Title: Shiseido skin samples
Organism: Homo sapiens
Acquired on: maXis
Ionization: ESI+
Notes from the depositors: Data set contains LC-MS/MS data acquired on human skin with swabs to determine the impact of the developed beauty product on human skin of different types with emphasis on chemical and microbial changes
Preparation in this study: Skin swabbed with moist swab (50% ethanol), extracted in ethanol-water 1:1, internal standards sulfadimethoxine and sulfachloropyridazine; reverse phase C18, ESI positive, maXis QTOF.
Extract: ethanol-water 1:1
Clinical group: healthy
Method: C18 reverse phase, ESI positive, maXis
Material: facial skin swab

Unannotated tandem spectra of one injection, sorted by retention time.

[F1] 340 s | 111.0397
mz|Int.
99.531|100
88.023|55
90.525|54
79.017|33
98.512|17
89.508|15
101.152|9

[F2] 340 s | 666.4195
mz|Int.
666.414|100
663.923|6
117.093|6
282.177|4
664.405|4
207.097|4
367.152|3
320.148|3
105.083|3
664.286|3
296.189|3
634.763|3
177.091|3
103.071|3

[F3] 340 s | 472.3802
mz|Int.
472.376|100
303.143|28
196.138|12
261.124|11
444.819|9
431.286|8
240.160|8
392.828|8
442.848|8
131.072|8
192.124|8
370.167|8
147.099|7
278.279|7

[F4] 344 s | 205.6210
mz|Int.
182.033|100
194.111|55
183.172|33
164.022|28
128.001|25
187.040|21
146.009|18
203.009|18
200.040|17
145.983|17
170.957|17
109.098|15
121.062|15
97.992|13

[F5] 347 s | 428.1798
mz|Int.
405.161|100
428.181|98
423.172|86
387.155|23
369.135|22
416.997|20
424.176|19
351.129|15
406.164|15
408.502|11
408.152|10
417.998|10
388.152|9
407.156|8

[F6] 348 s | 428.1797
mz|Int.
423.173|100
405.160|54
428.178|52
369.140|30
277.004|26
406.173|26
409.149|21
387.146|18
351.138|16
370.147|13
424.184|12
290.897|12
387.231|12
222.978|11

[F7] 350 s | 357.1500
mz|Int.
355.149|100
355.364|43
282.275|39
308.910|38
330.017|35
338.302|31
339.225|30
267.916|29
344.869|29
271.926|29
148.067|29
244.918|25
338.178|24
283.281|23

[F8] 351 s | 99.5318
mz|Int.
97.029|100
88.023|48
91.028|36
79.018|27
82.011|9

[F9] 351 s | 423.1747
mz|Int.
405.160|100
423.170|62
387.156|17
369.137|17
406.166|15
421.339|13
407.153|7
351.128|7
405.345|5
363.337|5
319.280|5
272.881|5
236.864|4
285.358|4

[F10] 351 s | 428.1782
mz|Int.
423.172|100
405.164|90
428.178|90
406.163|59
424.183|56
369.876|50
278.012|38
351.124|38
222.972|36
425.996|29
353.818|29
374.810|27
426.359|27
325.348|27

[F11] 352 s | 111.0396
mz|Int.
88.023|100
91.031|75
79.016|17
96.017|11

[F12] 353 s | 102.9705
mz|Int.
88.023|100
84.960|80
97.027|39
79.018|16
97.011|13
85.000|8

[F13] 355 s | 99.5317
mz|Int.
88.024|100
97.030|49
79.021|47
87.006|43
89.027|20
80.995|18

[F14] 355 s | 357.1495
mz|Int.
357.149|100
260.909|18
282.276|17
330.143|16
263.870|15
217.888|12
288.919|12
280.926|11
296.306|10
338.892|9
109.027|9
341.228|8
272.886|8
161.135|8

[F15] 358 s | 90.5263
mz|Int.
88.022|100
79.018|95

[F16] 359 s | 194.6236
mz|Int.
176.981|100
163.960|34
134.942|30
157.074|30
133.088|28
192.985|27
182.109|24
135.118|23
93.083|23
92.880|21
191.101|20
130.080|19
170.964|18
177.066|18

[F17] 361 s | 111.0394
mz|Int.
88.027|100
99.988|96
100.034|95
90.007|51
90.867|26
99.032|14

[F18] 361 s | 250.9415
mz|Int.
250.939|100
167.911|29
198.929|28
234.952|28
248.939|26
155.923|25
232.929|24
231.935|23
217.158|23
210.949|21
234.876|18
170.926|16
249.162|16
194.949|11

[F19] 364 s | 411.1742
mz|Int.
411.171|100
243.167|35
261.183|34
393.155|34
86.030|27
331.214|27
349.231|26
269.181|24
115.073|22
249.139|22
334.863|22
231.100|21
287.195|20
109.028|18

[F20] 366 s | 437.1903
mz|Int.
437.187|100
419.176|59
420.181|18
383.152|13
401.168|12
421.180|9
365.143|7
375.243|6
331.213|4
435.146|3
279.180|3
349.902|3
414.998|3
243.167|3

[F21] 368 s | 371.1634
mz|Int.
371.163|100
369.388|34
296.288|14
268.271|11
291.146|9
121.098|9
222.971|9
351.024|8
282.920|7
369.455|7
323.390|6
172.944|6
337.187|6
368.031|6

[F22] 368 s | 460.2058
mz|Int.
437.188|100
460.206|90
419.177|82
442.189|68
383.152|34
420.179|29
443.207|23
401.158|21
438.189|21
408.857|20
440.983|17
295.013|16
445.125|14
440.166|14

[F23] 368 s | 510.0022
mz|Int.
507.500|100
507.998|54
498.500|26
430.835|17
350.870|17
508.495|16
277.221|16
372.201|15
83.084|14
393.821|14
337.371|14
469.762|14
393.174|14
472.950|13

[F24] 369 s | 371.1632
mz|Int.
371.167|100
369.384|17
369.164|15
296.292|13
324.327|9
355.111|8
182.082|8
192.880|7
148.070|6
360.338|6
307.848|6
308.945|5
282.851|5
328.201|5

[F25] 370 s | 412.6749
mz|Int.
371.164|100
401.170|98
410.172|95
407.039|82
410.689|74
393.364|73
401.675|68
390.809|67
222.965|64
289.854|63
322.335|62
305.213|59
243.937|57
259.077|55

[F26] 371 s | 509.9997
mz|Int.
507.498|100
498.486|61
506.808|36
326.170|29
131.055|29
395.473|29
499.003|28
266.261|27
247.940|27
499.082|26
133.086|26
474.914|26
304.366|24
339.395|24

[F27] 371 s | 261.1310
mz|Int.
261.131|100
171.997|17
238.916|11
239.931|11
184.094|11
93.071|10
190.118|9
242.248|8
163.143|8
259.119|8

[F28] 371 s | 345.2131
mz|Int.
345.211|100
255.862|34
329.196|26
343.173|24
91.058|23
285.147|22
332.678|21
327.208|20
250.872|20
308.909|19
327.163|18
267.144|17
325.255|17
143.106|17

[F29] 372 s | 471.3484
mz|Int.
471.349|100
189.044|12
353.038|11
245.113|10
458.766|10
469.775|10
383.156|9
308.916|9
271.217|8
380.826|8
423.822|8
221.065|8
437.239|8
442.191|8

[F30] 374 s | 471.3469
mz|Int.
471.349|100
284.905|44
469.173|37
451.989|31
446.860|29
174.988|28
469.571|27
227.201|25
389.303|24
469.525|24
367.226|24
370.869|24
339.167|22
296.228|22

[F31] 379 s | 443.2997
mz|Int.
443.299|100
401.172|11
419.189|9
424.178|8
437.188|5
396.877|5
398.873|4
420.183|4
301.097|4
253.913|4
346.850|4
262.935|3
403.155|3
405.179|3

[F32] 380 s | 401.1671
mz|Int.
399.270|100
401.163|99
365.145|96
383.152|54
314.800|41
159.115|35
386.874|34
296.297|32
382.223|32
229.028|31
275.903|31
385.194|30
399.354|29
224.959|29

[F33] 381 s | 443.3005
mz|Int.
443.296|100
419.176|14
437.188|13
420.180|12
401.166|7
343.313|5
241.994|5
414.840|5
280.917|5
220.088|4
402.170|4
419.834|4
201.024|4
103.068|4

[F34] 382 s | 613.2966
mz|Int.
613.290|100
533.335|20
277.881|15
251.076|14
400.358|12
603.546|12
458.996|10
541.297|10
189.041|9
588.172|9
494.285|9
514.278|8
359.378|8
401.258|8

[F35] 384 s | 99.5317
mz|Int.
97.028|100
88.023|89
79.018|40
91.029|14

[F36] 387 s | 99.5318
mz|Int.
88.022|100
97.029|32
97.007|15
79.019|13
82.013|12

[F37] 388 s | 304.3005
mz|Int.
304.299|100
285.243|5
287.230|3
247.232|2
285.271|2
287.940|2
255.046|2
272.923|2
97.100|2
211.206|2
160.861|1
160.933|1

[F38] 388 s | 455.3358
mz|Int.
455.332|100
451.200|21
453.206|14
434.223|8
397.172|8
379.159|8
436.185|7
397.192|7
433.187|7
453.277|6
273.005|6
184.942|5
339.388|5
418.824|5

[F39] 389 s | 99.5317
mz|Int.
88.024|100
97.028|99
79.014|28
91.031|20

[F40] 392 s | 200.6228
mz|Int.
149.010|100
167.020|36
168.085|35
155.982|29
98.972|27
130.998|24
151.143|24
101.948|22
185.023|5

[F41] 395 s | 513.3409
mz|Int.
513.338|100
335.921|11
507.508|11
498.993|10
419.870|8
509.494|8
480.237|8
282.903|8
89.061|7
502.983|7
511.282|7
500.403|7
213.106|7
229.928|7

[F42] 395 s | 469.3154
mz|Int.
469.309|100
451.241|15
389.275|12
454.506|12
364.813|12
317.682|11
437.217|10
385.002|10
89.059|10
462.505|10
328.204|10
388.838|10
277.095|10
451.200|10

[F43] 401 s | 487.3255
mz|Int.
487.324|100
255.236|14
400.359|10
295.180|9
144.082|8
422.889|8
310.905|7
174.068|7
390.845|7
283.894|7
127.148|7
311.913|7
343.894|7
386.783|7

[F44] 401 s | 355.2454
mz|Int.
355.250|100
353.255|46
322.877|32
297.898|30
330.845|28
308.902|28
326.924|24
282.185|23
331.207|23
353.282|22
254.871|22
325.876|20
276.012|19
299.221|19

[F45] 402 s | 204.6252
mz|Int.
149.011|100
167.024|96
131.002|82
169.157|41
193.119|36
164.961|35
97.099|31
100.990|31
202.106|30
121.105|29
107.086|29
150.018|29
129.125|28
139.110|27

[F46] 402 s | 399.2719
mz|Int.
399.268|100
359.727|26
259.039|24
349.868|24
292.346|16
317.202|16
368.873|16
369.370|16
397.328|16
272.884|15
261.080|13
397.215|13
324.329|13
339.256|12

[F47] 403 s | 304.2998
mz|Int.
304.297|100
263.125|8
97.105|7
289.181|5
197.046|5
278.021|5
253.017|4
135.003|1

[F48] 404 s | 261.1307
mz|Int.
261.130|100
193.946|15
92.611|2
90.684|2

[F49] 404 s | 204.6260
mz|Int.
167.023|100
149.009|72
131.002|53
193.112|49
202.127|36
196.119|30
119.005|28
83.083|27
135.123|27
169.161|26
186.009|26
103.018|25
93.067|24
161.938|24

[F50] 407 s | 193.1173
mz|Int.
193.118|100
167.023|67
131.003|60
174.977|44
149.012|42
175.975|23
97.105|22
112.995|21
135.124|19
95.083|17
133.080|15
169.163|15
123.119|15
185.036|14

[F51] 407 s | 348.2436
mz|Int.
348.243|100
329.202|51
219.210|33
293.184|30
311.192|29
177.898|25
315.176|24
338.898|23
213.883|21
346.187|19
312.192|19
149.012|19
193.124|19
315.146|19

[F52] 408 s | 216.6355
mz|Int.
199.131|100
215.091|99
177.141|84
186.037|71
139.112|62
215.128|54
109.103|53
198.946|49

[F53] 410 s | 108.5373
mz|Int.
79.018|100
88.022|82
99.038|60
100.028|41
88.036|34
106.033|32
89.961|16
96.007|10
99.866|7

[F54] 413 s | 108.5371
mz|Int.
97.034|100
79.015|80
100.030|77
90.954|75

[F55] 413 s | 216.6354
mz|Int.
167.022|100
138.138|85
123.112|76
156.098|74
100.991|63
109.102|63
149.009|52
207.209|46
215.092|30
194.857|22
196.117|11

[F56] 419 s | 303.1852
mz|Int.
303.186|100
267.168|12
285.175|12
286.184|7
281.182|7
137.086|6
268.160|6
187.086|5
198.975|5
257.225|5
301.156|5
289.886|4
298.282|4
251.172|4

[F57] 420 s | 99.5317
mz|Int.
97.029|100
88.026|78
79.019|72
98.029|27

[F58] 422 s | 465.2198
mz|Int.
465.225|100
117.091|52
311.289|45
311.871|44
446.843|35
359.252|34
296.846|30
386.090|30
449.868|30
403.287|27
342.351|25
432.767|24
372.694|22
403.263|22

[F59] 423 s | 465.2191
mz|Int.
465.221|100
403.273|64
463.290|59
446.846|58
359.894|41
383.250|38
384.846|35
330.382|33
305.147|31
369.368|31
392.857|24
283.894|23
227.097|23
370.305|22

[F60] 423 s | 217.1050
mz|Int.
217.103|100
186.136|26
125.033|25
149.009|24
200.926|22
209.953|22
197.121|21
193.026|20
125.096|20
206.115|19
113.004|17
168.024|12

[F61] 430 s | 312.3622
mz|Int.
312.362|100
294.169|4
290.894|3
308.908|3
254.876|3
150.018|3
89.049|3
263.079|3
260.902|2
245.158|2
237.223|2
293.173|2
205.919|2
268.294|1

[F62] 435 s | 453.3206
mz|Int.
453.317|100
218.110|7
350.716|7
189.160|6
369.286|6
408.797|6
427.756|6
253.865|5
262.135|5
340.224|5
390.142|5
133.087|4
382.838|4
233.072|4

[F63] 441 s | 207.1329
mz|Int.
149.013|100
148.942|44
131.001|43
167.022|36
170.960|28
187.984|28
135.123|27
198.131|25

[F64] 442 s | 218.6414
mz|Int.
167.021|100
149.013|60
216.142|47
207.134|42
217.130|31
200.923|26
97.993|21
185.032|21
206.130|21
125.165|20
130.988|19
122.102|18
109.097|17
124.124|17

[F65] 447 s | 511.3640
mz|Int.
511.360|100
507.494|11
509.824|4
433.949|4
344.806|4
460.505|3
329.871|3
342.918|3
201.122|3
498.480|3
299.928|3
434.282|2
323.863|2
261.135|2

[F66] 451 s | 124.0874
mz|Int.
124.088|100
123.092|12

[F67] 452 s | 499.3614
mz|Int.
499.357|100
452.327|6
145.103|5
481.498|5
297.274|4
468.833|4
390.853|4
209.907|4
398.795|4
497.359|4
133.084|4
452.218|4
495.969|3
469.272|3

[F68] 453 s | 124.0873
mz|Int.
124.088|100
106.043|2

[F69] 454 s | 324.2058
mz|Int.
324.206|100
233.067|23
283.263|19
277.102|14
196.081|13
203.053|11
205.090|9
321.121|9
251.072|9
213.048|8
293.102|8
175.024|5
168.149|2
174.088|2

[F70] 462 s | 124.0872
mz|Int.
124.087|100
116.362|3

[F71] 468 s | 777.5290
mz|Int.
777.535|100
775.521|25
775.731|5
421.286|4
528.706|4
653.053|4
508.256|4
759.734|4
775.052|4
381.355|4
232.127|3
337.303|3
536.357|3
765.802|3

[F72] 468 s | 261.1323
mz|Int.
261.130|100
218.142|13
217.108|12
238.920|11
95.006|2

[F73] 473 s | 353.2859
mz|Int.
331.298|100
264.918|58
349.316|49
308.898|48
353.288|47
131.089|45
325.850|43
320.090|41
333.296|41
217.076|33
351.141|29
240.924|16
346.186|10

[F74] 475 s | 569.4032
mz|Int.
569.403|100
552.465|10
567.406|8
311.302|7
89.060|7
528.491|7
177.118|7
527.981|6
288.049|6
524.785|6
546.506|6
506.294|5
313.312|5
184.891|5

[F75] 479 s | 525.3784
mz|Int.
525.375|100
117.086|8
452.785|8
460.811|7
408.932|7
523.331|6
195.125|6
509.509|6
459.013|6
231.083|5
486.768|5
417.290|5
507.442|5
279.140|5

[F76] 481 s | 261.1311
mz|Int.
261.127|100
205.915|22
214.165|21
201.124|18
197.186|16
243.083|11

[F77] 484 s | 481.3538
mz|Int.
481.348|100
187.158|19
229.000|15
339.332|13
262.899|13
439.324|12
271.917|12
240.915|11
388.850|11
209.111|11
300.878|10
477.837|10
463.397|10
417.008|9

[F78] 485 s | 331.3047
mz|Int.
331.307|100
329.243|35
100.077|26
95.014|22
149.096|19
211.113|18
295.863|17
273.116|15
147.067|13
312.887|9

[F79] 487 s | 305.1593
mz|Int.
305.156|100
262.898|16
211.055|10
175.913|4

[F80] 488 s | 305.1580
mz|Int.
305.156|100
245.871|19
303.188|15

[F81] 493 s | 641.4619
mz|Int.
641.464|100
611.420|8
311.301|5
575.397|5
426.847|4
357.190|4
639.451|4
617.399|4
551.425|4
620.515|4
423.752|4
612.421|4
178.114|3
377.255|3

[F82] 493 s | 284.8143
mz|Int.
269.197|100
283.301|72
284.816|72
201.111|63
283.266|38
219.248|17

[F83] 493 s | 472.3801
mz|Int.
472.377|100
236.166|26
386.300|26
434.388|23
455.366|18
445.129|16
224.168|16
149.129|15
184.133|15
181.031|13
428.815|13
457.014|13
266.212|13
176.101|12

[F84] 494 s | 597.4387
mz|Int.
597.435|100
301.215|7
538.384|7
238.045|6
278.902|6
461.268|5
287.161|5
254.150|5
514.820|5
279.071|5
423.306|4
240.918|4
558.987|4
537.484|4

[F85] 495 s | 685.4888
mz|Int.
685.486|100
620.715|17
459.305|14
401.836|12
683.406|11
642.275|11
650.665|10
277.083|10
219.175|9
388.875|8
670.389|8
619.887|8
348.183|8
596.754|8

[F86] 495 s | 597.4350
mz|Int.
597.434|100
486.794|5
595.356|4
406.801|4
192.137|4
299.057|3
442.798|3
184.885|3
359.175|3
582.357|3
192.010|3
307.860|3
526.290|3
464.742|2

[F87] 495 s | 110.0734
mz|Int.
110.074|100
97.030|52
97.009|46
101.128|22

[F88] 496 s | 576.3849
mz|Int.
576.381|100
337.313|17
380.278|14
442.331|13
487.914|13
574.456|12
520.748|11
273.188|11
133.082|9
530.697|8
573.443|8
530.813|6
457.019|6
568.300|5

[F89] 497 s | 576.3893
mz|Int.
221.139|100
337.299|100
175.117|92
558.448|71
432.836|69
557.444|63
400.878|62
273.180|62
334.854|61
488.800|53
431.846|50
518.432|49
293.166|46
304.909|40

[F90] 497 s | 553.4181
mz|Int.
539.507|100
551.295|99
331.170|98
313.267|95
133.975|91
417.219|84
162.909|78
529.485|76
398.832|69
184.078|65
536.800|65
525.300|54
444.776|51
492.876|45

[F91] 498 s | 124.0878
mz|Int.
124.087|100
104.953|2
